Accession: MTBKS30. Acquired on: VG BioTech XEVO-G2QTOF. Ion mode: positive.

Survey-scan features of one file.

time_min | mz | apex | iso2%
0.11 | 141.959 | 5.6e1 | -
0.29 | 97.969 | 8.2e1 | -
0.50 | 97.967 | 8.6e1 | -
0.59 | 141.956 | 6.3e1 | -
0.61 | 97.970 | 8.9e1 | -
1.00 | 142.123 | 7.2e2 | -
1.56 | 146.079 | 4.9e1 | -
1.72 | 122.065 | 4.4e1 | -
1.76 | 93.069 | 2.4e2 | -
1.76 | 91.055 | 2.3e2 | -
1.76 | 77.038 | 8.9e1 | -
1.78 | 142.122 | 1.3e3 | -
2.05 | 151.075 | 1.5e3 | -
2.05 | 119.048 | 2.0e2 | -
2.29 | 120.079 | 4.0e2 | -
2.70 | 163.039 | 1.7e3 | -
2.79 | 118.060 | 9.3e1 | -
2.80 | 188.067 | 3.4e2 | -
2.80 | 118.066 | 1.4e2 | -
3.09 | 145.028 | 2.6e2 | -
3.10 | 163.038 | 2.1e3 | -
3.39 | 606.274 | 1.1e3 | -
3.47 | 207.138 | 6.7e2 | -
3.47 | 95.087 | 1.3e2 | -
3.49 | 209.150 | 4.1e1 | -
3.92 | 303.050 | 3.7e3 | -
3.92 | 137.022 | 1.6e2 | -
3.93 | 153.016 | 2.1e2 | -
4.20 | 287.054 | 2.7e3 | -
4.58 | 281.160 | 8.6e1 | -
4.62 | 283.169 | 2.7e3 | -
4.62 | 265.158 | 2.3e3 | -
4.62 | 169.086 | 2.1e3 | -
4.62 | 171.080 | 2.1e3 | -
4.62 | 422.201 | 2.0e3 | -
4.62 | 125.057 | 4.0e2 | -
4.62 | 122.027 | 2.4e2 | -
4.62 | 161.094 | 1.5e2 | -
4.62 | 197.098 | 1.2e2 | -
4.62 | 261.127 | 9.7e1 | -
4.62 | 397.218 | 9.1e1 | -
4.62 | 95.085 | 6.7e1 | -
4.63 | 590.279 | 1.3e4 | 9
4.63 | 123.079 | 4.2e2 | -
4.63 | 415.221 | 2.9e2 | -
4.63 | 281.147 | 6.9e1 | -
4.66 | 572.277 | 8.4e2 | -
4.76 | 107.086 | 1.3e2 | -
4.88 | 109.064 | 7.7e1 | -
4.89 | 109.100 | 5.5e2 | -
4.89 | 137.096 | 1.6e2 | -
4.89 | 123.079 | 1.6e2 | -
4.89 | 175.151 | 1.5e2 | -
4.90 | 119.084 | 2.2e2 | -
4.90 | 133.103 | 1.1e2 | -
5.40 | 169.085 | 1.5e3 | -
5.40 | 125.095 | 2.2e2 | -
5.40 | 125.059 | 1.5e2 | -
5.40 | 504.265 | 1.4e2 | -
5.40 | 299.163 | 9.8e1 | -
5.40 | 237.125 | 9.7e1 | -
5.40 | 565.219 | 8.1e1 | -
5.41 | 449.234 | 2.9e2 | -
5.41 | 467.242 | 2.8e2 | -
5.41 | 431.216 | 1.8e2 | -
5.41 | 450.243 | 1.1e2 | -
5.42 | 485.249 | 3.9e2 | -
5.44 | 153.088 | 7.8e1 | -
5.47 | 281.155 | 4.6e1 | -
5.50 | 123.083 | 1.6e2 | -
5.50 | 432.225 | 4.4e1 | -
5.51 | 123.078 | 2.7e2 | -
5.54 | 449.223 | 2.7e2 | -
5.54 | 503.260 | 2.7e2 | -
5.57 | 261.123 | 5.2e1 | -
5.89 | 123.081 | 2.4e2 | -
6.04 | 169.085 | 3.7e2 | -
6.05 | 485.250 | 3.2e2 | -
6.79 | 449.232 | 1.0e2 | -
6.81 | 135.079 | 4.4e1 | -
6.81 | 469.256 | 9.8e1 | -
6.83 | 197.100 | 2.7e1 | -
6.89 | 107.091 | 3.9e1 | -
6.90 | 169.086 | 5.1e2 | -
6.90 | 123.080 | 1.8e2 | -
6.90 | 171.079 | 1.2e2 | -
6.91 | 469.259 | 1.3e3 | -
6.91 | 433.240 | 1.8e2 | -
6.91 | 263.140 | 9.8e1 | -
7.86 | 318.302 | 1.0e2 | -
8.09 | 105.033 | 7.2e1 | -
9.71 | 224.161 | 8.3e1 | -
10.16 | 224.165 | 9.3e1 | -
10.16 | 124.114 | 2.5e1 | -
10.28 | 143.958 | 3.7e1 | -
10.34 | 224.168 | 1.1e2 | -
10.60 | 624.253 | 9.9e1 | -
10.60 | 517.218 | 5.8e1 | -
10.75 | 124.111 | 5.8e1 | -
11.02 | 124.107 | 1.7e2 | -
11.02 | 93.069 | 6.8e1 | -
11.08 | 446.219 | 9.1e1 | -
11.08 | 478.232 | 5.8e1 | -
11.08 | 564.251 | 2.2e1 | -
11.11 | 621.271 | 1.8e4 | -
11.11 | 561.251 | 3.1e3 | -
11.11 | 447.216 | 4.6e2 | -
11.11 | 475.212 | 3.4e2 | -
11.11 | 446.198 | 1.1e2 | -
11.12 | 501.225 | 9.4e1 | -
11.17 | 594.280 | 1.5e4 | -
11.17 | 533.256 | 1.7e3 | -
11.20 | 623.288 | 3.1e3 | -
11.39 | 460.227 | 4.3e2 | -
11.39 | 462.238 | 3.8e2 | -
11.41 | 608.295 | 1.7e4 | -
11.41 | 607.292 | 1.3e4 | -
11.41 | 548.275 | 2.8e3 | -
11.41 | 547.269 | 2.5e3 | -
11.41 | 447.216 | 1.7e2 | -
11.41 | 520.284 | 8.0e1 | -
11.42 | 492.261 | 1.2e2 | -
11.43 | 549.293 | 2.3e2 | -
11.43 | 611.310 | 5.7e1 | -
11.77 | 101.068 | 3.2e1 | -
12.10 | 111.079 | 3.9e1 | -
12.18 | 143.127 | 3.6e1 | -
12.19 | 103.955 | 4.1e1 | -
12.63 | 101.071 | 4.3e1 | -
12.70 | 111.080 | 5.2e1 | -
13.33 | 96.958 | 4.1e1 | -
13.50 | 141.958 | 1.2e2 | -
13.72 | 97.971 | 6.2e1 | -
13.73 | 97.968 | 1.7e2 | -
13.81 | 141.957 | 1.8e2 | -
13.86 | 97.968 | 1.3e2 | -
13.89 | 141.959 | 1.5e2 | -
13.95 | 141.951 | 4.1e1 | -
14.02 | 97.967 | 1.5e2 | -
14.10 | 141.966 | 5.6e1 | -
14.12 | 141.958 | 9.5e1 | -
14.15 | 141.959 | 6.5e1 | -
14.33 | 141.955 | 3.9e1 | -
14.35 | 97.969 | 9.3e1 | -
14.46 | 97.969 | 1.5e2 | -
14.60 | 97.969 | 1.4e2 | -
14.65 | 97.964 | 8.0e1 | -
14.66 | 141.959 | 6.7e1 | -
14.69 | 97.971 | 4.2e1 | -
14.73 | 97.967 | 8.7e1 | -
14.88 | 141.962 | 7.5e1 | -
14.90 | 97.970 | 1.1e2 | -
